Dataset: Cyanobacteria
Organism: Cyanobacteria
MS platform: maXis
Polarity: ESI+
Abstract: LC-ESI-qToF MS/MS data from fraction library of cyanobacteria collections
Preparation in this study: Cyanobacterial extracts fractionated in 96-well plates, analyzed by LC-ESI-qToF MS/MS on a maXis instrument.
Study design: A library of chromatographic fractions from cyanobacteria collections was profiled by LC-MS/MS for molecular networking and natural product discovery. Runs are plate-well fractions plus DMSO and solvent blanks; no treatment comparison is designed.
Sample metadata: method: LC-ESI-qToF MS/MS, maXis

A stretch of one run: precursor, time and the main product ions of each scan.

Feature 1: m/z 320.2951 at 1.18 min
260.0078[7], 258.9983[12], 243.9625[7], 242.9906[7], 241.9864[6]
240.9880[31], 240.9291[8], 239.9787[7], 236.2783[7], 204.9579[8]
199.9576[8], 198.9993[6], 180.9826[26], 165.9757[6], 164.9679[11]
163.9999[6], 162.9718[100], 154.0411[8]

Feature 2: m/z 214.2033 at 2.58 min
214.2042[35], 199.1318[39], 198.1230[48], 197.0209[38], 196.9204[40]
196.1281[35], 185.9785[31], 184.1096[100], 183.0977[38], 175.9708[47]
171.1055[35], 170.9779[38], 170.0098[39], 168.0864[51], 168.0502[38]
164.9408[51], 156.0723[66], 154.0132[46], 147.0046[58], 146.0033[88]
141.0180[35], 136.9967[39], 132.9579[41], 125.9867[77], 125.0547[36]
109.9519[51], 106.9924[51], 95.0470[40]

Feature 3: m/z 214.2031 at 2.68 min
199.1353[46], 198.1275[17], 193.9758[8], 192.0168[8], 186.1176[8]
185.1133[18], 184.1108[100], 183.1002[8], 182.0984[8], 176.9593[9]
176.0155[9], 171.1209[8], 170.0890[14], 169.0874[8], 166.0619[8]
162.0754[9], 157.0133[8], 156.0373[8], 154.0649[8], 148.0026[8]
146.0097[16], 136.9989[9], 136.0487[10], 135.0501[13], 126.9870[11]
119.8710[9], 103.8966[8], 98.0680[9]

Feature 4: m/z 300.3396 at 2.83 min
298.1418[63], 281.1265[41], 277.9745[61], 275.9766[64], 275.0614[39]
258.9672[39], 257.9754[51], 257.2440[59], 257.1386[39], 254.9702[46]
240.9859[100], 239.2345[42], 237.1062[39], 237.0695[42], 221.1098[47]
220.1036[38], 219.0969[43], 212.0374[49], 209.1476[61], 190.9723[61]
165.0142[39], 162.9705[60], 140.1412[92], 134.9848[51], 124.1130[41]
124.0886[43], 103.0728[38], 95.0451[40]

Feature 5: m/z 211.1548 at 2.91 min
208.0911[20], 205.0480[21], 199.1327[30], 193.0149[25], 192.0144[20]
190.0534[21], 189.1902[20], 184.1116[100], 183.1033[27], 182.0734[21]
170.0056[21], 169.0932[26], 164.1089[20], 155.1218[23], 154.9855[21]
145.1073[24], 142.0646[20], 141.0485[20], 137.0412[22], 137.0202[25]
135.0529[27], 134.1055[23], 134.0640[36], 134.0479[20], 133.0642[88]
124.0577[21], 123.1263[20], 107.0934[25]

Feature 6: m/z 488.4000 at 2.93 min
488.4050[41], 486.2787[38], 474.2744[85], 473.2852[56], 467.3342[34]
451.2145[29], 413.2403[31], 412.2943[34], 409.0117[28], 408.2112[33]
405.3336[39], 405.1813[32], 387.2115[30], 377.4607[31], 374.2117[100]
297.0890[31], 293.9870[31], 266.1771[31], 251.9668[37], 251.0641[28]
237.0725[29], 201.0524[28], 198.1398[30], 195.1012[34], 193.0690[28]
169.0165[30], 153.0762[33], 140.0703[36]

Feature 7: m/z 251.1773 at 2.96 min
249.1821[34], 249.1423[100], 249.1119[76], 241.9569[35], 237.1798[38]
237.1185[35], 235.1019[49], 219.0957[37], 217.0859[62], 210.0504[38]
203.0211[53], 202.0356[38], 199.0229[37], 191.1006[44], 190.0943[39]
189.0531[36], 185.9902[34], 180.0632[43], 177.0389[36], 163.1033[35]
162.0224[43], 158.0375[41], 155.0343[33], 143.9970[35], 131.1604[34]
129.0699[35], 110.1022[41], 104.0611[39]

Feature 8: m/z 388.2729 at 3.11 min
360.0981[50], 353.1721[47], 333.1451[56], 330.9200[49], 329.9939[100]
328.1168[48], 311.1655[49], 297.1454[49], 291.0912[49], 275.1017[47]
256.1001[47], 255.1424[49], 249.0760[48], 248.1065[53], 241.0515[48]
240.1378[48], 239.0505[49], 219.0547[54], 185.0935[49], 175.0565[48]
151.0742[53], 151.0448[46], 141.0326[46], 138.0893[51], 137.0950[54]
129.0634[46], 127.0525[49], 107.0853[61]

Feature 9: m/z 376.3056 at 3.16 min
374.2075[7], 360.2202[8], 359.2610[5], 359.2183[21], 358.2204[100]
357.2159[9], 356.2052[5], 345.1671[4], 343.8448[5], 329.1450[5]
326.1965[7], 300.1173[4], 276.0372[5], 273.9747[5], 271.1362[5]
264.1337[4], 258.1141[4], 223.0282[4], 197.0443[4], 195.1382[6]
177.0715[5], 176.1143[4], 169.0095[5], 142.8418[4], 132.0926[5]
111.0843[6], 109.0508[5], 107.0456[4]

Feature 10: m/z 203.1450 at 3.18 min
193.0508[32], 183.0386[43], 182.9238[38], 180.9823[100], 178.9888[53]
177.0241[38], 175.0649[38], 173.0696[32], 172.0936[38], 170.0666[35]
168.0538[62], 162.9944[41], 159.0130[33], 155.0209[31], 154.0660[35]
153.0279[34], 151.0037[33], 149.0216[35], 144.0265[37], 137.0348[34]
135.0758[36], 134.9768[32], 134.0219[31], 129.0684[32], 123.0563[33]
116.0572[32], 107.0856[34], 105.0669[33]

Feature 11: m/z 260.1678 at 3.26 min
258.2815[10], 251.1355[5], 244.9738[5], 243.1676[5], 242.1106[6]
241.1640[6], 237.1051[5], 232.9317[5], 221.1121[5], 220.1201[6]
201.9636[5], 198.1470[6], 188.9863[6], 181.1358[17], 180.1350[100]
179.8394[7], 179.0664[5], 164.0641[7], 158.1526[5], 158.0738[5]
155.0014[5], 150.9967[5], 141.0239[6], 109.0616[5], 101.9996[5]
101.0772[5], 101.0021[5], 100.0733[6]

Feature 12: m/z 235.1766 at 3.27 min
233.1505[7], 233.1109[9], 225.1529[11], 223.0676[10], 217.1394[7]
215.1529[7], 214.1034[9], 212.0410[10], 201.1669[7], 195.1333[8]
194.0257[7], 181.0798[9], 177.1648[8], 176.9133[7], 175.0785[9]
163.1173[7], 160.1547[8], 159.1563[22], 159.0360[10], 158.1531[100]
154.9989[8], 147.0927[7], 133.0875[7], 131.0840[8], 125.0713[7]
119.0825[8], 105.0692[7], 102.0929[7]

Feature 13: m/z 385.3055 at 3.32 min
383.1992[3], 367.2692[3], 317.1799[5], 316.1791[21], 315.1730[100]
301.1848[4], 279.1129[3], 268.9790[3], 266.9073[3], 251.1390[3]
238.1297[13], 237.1259[44], 217.1221[3], 209.1341[8], 205.7570[4]
204.1104[3], 187.9429[4], 182.0991[3], 180.0946[4], 179.0858[6]
169.1008[6], 168.0931[3], 160.0819[3], 159.0787[6], 157.0623[3]
131.0887[3], 111.1078[3], 105.0691[5]

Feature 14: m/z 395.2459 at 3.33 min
395.2501[58], 393.2652[62], 392.2556[73], 392.1768[62], 366.1870[59]
361.2344[65], 359.2213[64], 355.1932[65], 347.1496[79], 342.1990[65]
337.1255[86], 315.1964[70], 314.9456[70], 282.1355[59], 278.1287[74]
277.1009[65], 242.1079[61], 231.0227[100], 225.1294[61], 224.1243[73]
219.0412[70], 180.1361[64], 164.0720[71], 162.9753[64], 156.0664[59]
134.0905[73], 119.0480[64], 107.0861[73]

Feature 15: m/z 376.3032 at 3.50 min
374.4511[26], 374.2663[29], 374.2153[100], 374.1869[32], 363.0789[24]
361.1552[25], 346.2161[24], 344.1999[48], 315.2284[25], 314.2505[24]
296.8905[24], 295.2011[31], 264.1287[24], 262.9496[26], 257.0073[24]
252.1652[25], 250.0493[25], 233.1097[25], 216.0910[26], 178.0775[24]
163.1761[24], 159.1152[33], 154.0716[24], 149.0933[24], 140.0570[27]
119.0915[26], 105.0662[42], 97.0372[24]

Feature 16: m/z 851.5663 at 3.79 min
849.4734[7], 810.9844[7], 803.2165[7], 800.7426[7], 798.7222[7]
729.6514[7], 701.5138[7], 670.2202[6], 614.9061[8], 613.7372[8]
603.0712[7], 566.8435[7], 487.1868[10], 483.1498[6], 459.2423[9]
440.2064[9], 439.1982[15], 438.1939[40], 437.1930[100], 420.1855[7]
390.1133[7], 331.1563[8], 310.1842[7], 223.1319[7], 211.0327[6]
204.0607[7], 128.9500[7], 109.0625[7]

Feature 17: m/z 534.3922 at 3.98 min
531.2859[34], 493.2135[39], 491.1253[37], 454.1768[38], 452.8461[35]
451.2314[47], 414.8704[35], 398.9270[46], 346.2274[100], 343.1219[35]
333.0526[47], 331.9168[38], 303.1619[37], 297.1870[38], 278.2066[36]
242.1836[38], 232.1687[32], 221.9620[32], 220.0420[38], 216.1861[37]
207.0992[33], 204.0434[42], 195.1013[72], 193.0886[33], 174.0596[40]
174.0281[32], 129.0538[34], 105.9120[37]

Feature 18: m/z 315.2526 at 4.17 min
313.1759[100], 297.1837[50], 296.2830[10], 295.1127[9], 282.9040[10]
275.1911[11], 275.0896[11], 274.0893[30], 271.9171[10], 257.1754[8]
257.1037[10], 251.0688[9], 245.2288[8], 244.0399[9], 239.1251[12]
237.1474[11], 208.1292[8], 207.9656[8], 199.0971[11], 199.0353[10]
176.9019[9], 169.0972[9], 164.0735[9], 163.0733[10], 151.1133[9]
149.0581[9], 145.1050[11], 136.0762[9]

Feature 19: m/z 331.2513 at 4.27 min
329.2293[25], 329.1669[7], 328.2241[7], 314.1844[4], 290.2106[3]
286.1511[6], 285.1445[24], 284.1353[4], 279.9156[3], 276.1344[4]
261.1437[6], 251.2031[4], 245.1461[7], 244.1917[3], 244.1433[100]
243.1357[5], 236.9907[3], 235.1256[4], 234.1197[4], 229.0792[5]
207.0973[4], 205.1110[4], 204.1103[4], 203.1031[40], 177.0869[5]
167.0655[4], 164.0757[5], 163.0704[4]

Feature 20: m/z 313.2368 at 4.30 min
313.2349[63], 311.2226[91], 311.1900[56], 310.1810[51], 309.1025[57]
297.1777[100], 288.9504[67], 283.1113[59], 275.2049[54], 273.9354[62]
269.1053[73], 264.0530[71], 251.1001[61], 249.1865[54], 249.0752[52]
241.2158[54], 236.1187[55], 234.1033[73], 231.2484[70], 211.0648[59]
204.0666[52], 196.1456[67], 196.1010[52], 183.0686[61], 175.0407[51]
136.9759[52], 123.0908[62], 111.0857[50]

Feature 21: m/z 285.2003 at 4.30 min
283.1615[44], 280.3223[47], 252.0660[42], 243.0986[46], 242.1222[43]
240.2339[42], 233.0920[49], 227.1812[43], 227.0312[54], 224.1380[48]
223.0103[54], 222.0751[49], 218.1535[54], 215.2017[40], 210.1233[67]
207.1426[49], 178.9856[55], 175.1435[100], 173.0350[47], 157.1035[43]
155.1343[60], 155.0674[47], 147.1182[96], 133.1003[47], 131.0876[51]
117.0691[80], 115.0510[45], 84.8901[46]

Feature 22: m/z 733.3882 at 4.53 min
414.1255[8], 401.0843[15], 400.0832[44], 399.0869[21], 398.0834[100]
336.1330[10], 335.1529[14], 334.2343[8], 334.1393[36], 314.0162[7]
311.0119[10], 303.0187[8], 302.0280[11], 284.0170[10], 278.0875[7]
264.0075[7], 263.0706[8], 254.0696[8], 245.0943[8], 238.0733[8]
233.0461[8], 227.0579[10], 212.0863[8], 179.0099[11], 156.1393[7]
140.1380[13], 139.0470[8], 99.0872[8]

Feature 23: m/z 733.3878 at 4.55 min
572.2050[6], 406.7718[5], 402.0927[6], 401.0907[8], 400.0850[55]
399.0864[17], 398.1725[5], 398.0875[100], 337.1467[6], 336.1452[7]
335.1473[6], 334.1978[4], 334.1422[27], 329.1403[6], 300.0078[13]
291.8733[5], 247.0390[5], 244.0548[5], 236.0358[8], 179.0110[9]
172.1161[8], 162.9967[5], 161.0010[8], 157.1382[8], 156.1413[13]
140.1453[11], 117.0553[5], 100.0742[4]

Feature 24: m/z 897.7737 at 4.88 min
615.3754[19], 613.3934[23], 612.3833[60], 611.3850[100], 593.3608[13]
575.3599[18], 480.2682[22], 479.2646[24], 450.2029[10], 384.1759[14]
383.1716[35], 361.1898[12], 344.1775[24], 343.1806[73], 341.1629[12]
331.1844[28], 329.1684[17], 326.1735[27], 325.1664[87], 323.1569[18]
313.1683[14], 307.1598[48], 247.0831[39], 233.0639[14], 230.0771[14]
229.0735[52], 211.0645[35], 69.9704[12]

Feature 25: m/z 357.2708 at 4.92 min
355.1824[38], 349.2755[41], 326.1987[38], 325.1680[41], 288.1721[41]
287.1585[61], 283.1540[40], 281.1817[38], 279.0070[41], 277.1718[38]
271.1585[59], 270.1609[100], 270.1263[39], 262.1060[44], 243.0885[47]
237.0301[38], 231.1086[47], 224.1463[38], 195.0929[45], 193.0802[40]
187.0420[57], 186.0317[42], 178.0651[39], 173.1340[41], 140.0600[45]
134.0935[37], 131.0872[45], 97.0611[39]

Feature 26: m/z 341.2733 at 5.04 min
339.1888[100], 324.0930[18], 323.1971[37], 319.0188[20], 314.1044[19]
309.0463[20], 303.1658[20], 300.1416[23], 299.9692[22], 284.0829[18]
270.0755[22], 259.0964[35], 250.2146[18], 241.0765[18], 229.0712[35]
219.0752[23], 218.0866[24], 204.0750[25], 200.1539[21], 190.9243[18]
156.1396[20], 147.1109[19], 136.0713[21], 133.0611[21], 107.0477[19]
106.9530[23], 105.0679[19], 91.0503[20]

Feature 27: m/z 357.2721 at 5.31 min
355.2168[12], 355.1864[12], 355.1606[17], 341.1974[10], 339.1947[19]
339.1603[9], 338.1770[9], 311.1605[19], 298.1922[10], 288.9245[10]
283.0910[9], 272.1371[19], 271.1304[100], 259.1355[18], 233.0949[9]
231.0977[39], 230.1315[11], 229.1161[11], 219.0981[28], 215.0626[12]
191.0648[11], 190.0957[45], 189.0882[15], 186.0594[8], 175.0713[11]
175.0379[10], 152.0465[9], 147.0747[13]

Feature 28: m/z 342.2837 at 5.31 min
340.2350[54], 331.1493[31], 326.2031[35], 324.2051[100], 323.2518[39]
296.0736[32], 289.2785[35], 289.2309[31], 288.2292[61], 262.1453[30]
240.2246[33], 237.1195[35], 231.1242[30], 227.0191[30], 222.1877[31]
219.1430[30], 203.0614[30], 175.1469[63], 173.1314[32], 171.0824[40]
157.0611[36], 133.1025[33], 132.0919[32], 131.0809[32], 117.0675[50]
109.0958[39], 105.0538[30], 100.9921[39]

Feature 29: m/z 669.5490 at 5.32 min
540.5436[22], 517.0830[22], 486.1642[26], 429.2161[24], 394.8601[23]
393.2484[25], 387.2064[23], 381.2112[23], 361.2447[22], 358.2062[88]
357.2026[100], 356.1942[42], 355.1836[26], 351.1830[24], 350.1918[22]
334.2090[23], 333.2065[64], 297.2527[22], 276.1927[25], 271.1723[33]
271.1290[22], 245.0415[26], 213.1281[23], 211.0560[26], 205.0912[25]
204.1120[26], 154.0554[27], 135.0842[28]

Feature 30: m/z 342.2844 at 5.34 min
336.2090[29], 325.1577[26], 324.2083[100], 288.2306[63], 284.1062[27]
283.2013[27], 281.8099[32], 263.1222[25], 261.1472[32], 261.0989[28]
251.1439[28], 243.9553[33], 218.7629[27], 218.0307[27], 211.1250[45]
207.0564[30], 200.8188[25], 187.1458[25], 175.1521[33], 173.1351[27]
168.9416[25], 165.9930[26], 158.9871[26], 155.0671[27], 153.0516[28]
131.0853[36], 119.0835[33], 116.9971[34]
